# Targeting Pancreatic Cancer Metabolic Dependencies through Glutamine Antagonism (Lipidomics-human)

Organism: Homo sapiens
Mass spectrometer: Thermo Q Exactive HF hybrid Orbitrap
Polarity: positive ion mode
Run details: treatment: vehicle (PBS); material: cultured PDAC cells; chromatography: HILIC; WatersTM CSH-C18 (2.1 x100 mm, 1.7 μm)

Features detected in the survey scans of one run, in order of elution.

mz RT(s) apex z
98.0782 416 6.7e4 -
103.0733 416 6.6e4 -
128.1076 416 5.5e4 -
174.1067 416 4.0e4 -
758.5682 416 3.5e4 -
79.0546 416 3.2e4 -
147.9837 416 3.2e4 -
120.3691 416 3.0e4 -
203.1027 416 2.4e4 -
77.7506 417 1.1e5 -
121.5035 417 8.2e4 -
77.7847 417 8.0e4 -
98.0780 417 6.9e4 -
77.7396 417 6.8e4 -
391.0934 417 5.0e4 -
486.1993 417 3.4e4 -
77.7680 417 3.1e4 -
77.7625 417 2.7e4 -
100.0938 417 1.9e4 -
160.0969 418 9.2e4 -
77.7855 418 7.3e4 -
286.0856 418 7.0e4 -
121.5481 418 7.0e4 -
294.1540 418 6.6e4 -
270.1083 418 5.8e4 -
255.0864 418 4.7e4 -
401.1203 418 4.0e4 -
282.2170 418 3.9e4 -
250.1282 418 3.6e4 -
148.0758 418 3.4e4 -
127.0980 418 3.4e4 -
261.1206 418 3.0e4 -
128.0969 418 2.5e4 -
209.0682 418 2.4e4 -
415.0598 418 2.3e4 -
121.4834 419 1.3e5 -
688.1549 419 3.9e4 -
137.0808 419 3.5e4 -
195.0879 419 2.8e4 -
279.1011 419 2.2e4 -
216.2260 419 2.0e4 -
212.1513 421 1.4e5 -
244.0254 421 5.3e4 -
344.5813 421 3.3e4 -
145.0139 421 2.9e4 -
122.0065 421 2.4e4 -
262.1159 421 2.3e4 -
331.2161 421 2.3e4 -
232.1180 421 2.3e4 -
172.0965 421 2.3e4 -
227.1386 421 2.2e4 -
309.9966 421 2.1e4 -
139.0866 421 2.0e4 -
117.0483 421 1.9e4 -
201.0869 422 3.6e4 -
159.0278 422 3.6e4 -
251.0539 422 3.0e4 -
250.0427 422 2.5e4 -
127.0868 422 2.4e4 -
174.1127 422 2.0e4 -
189.0728 422 1.9e4 -
219.0474 422 1.9e4 -
148.0605 423 8.1e4 -
124.0416 423 6.8e4 -
125.1075 423 4.5e4 -
213.1232 423 3.0e4 -
182.0926 423 2.1e4 -
124.9560 424 2.0e4 -
165.0704 424 2.0e4 -
269.1069 424 1.9e4 -
420.3311 424 1.9e4 -
86.0607 427 1.6e5 -
116.0021 427 2.4e4 -
110.0716 428 7.9e4 -
262.1645 428 3.1e4 -
178.0862 430 6.8e4 -
202.9216 430 2.7e4 -
124.0413 431 7.0e4 -
96.9578 431 4.5e4 -
162.9292 431 4.5e4 -
158.0813 431 4.2e4 -
197.0086 431 2.3e4 -
132.0810 432 4.5e4 -
171.9595 432 2.5e4 -
183.0877 432 2.0e4 -
262.1105 432 1.9e4 -
126.0770 433 2.8e4 -
144.9277 433 1.9e4 -
126.0664 436 4.6e4 -
251.0676 436 3.3e4 -
188.1282 438 5.1e4 -
121.5072 438 3.0e4 -
235.0900 439 2.0e4 -
144.1020 441 1.0e5 -
183.1128 441 8.7e4 -
77.7740 441 5.3e4 -
240.2068 442 1.4e5 1
219.0974 442 1.3e5 -
221.0917 442 5.6e4 -
183.1857 442 5.1e4 -
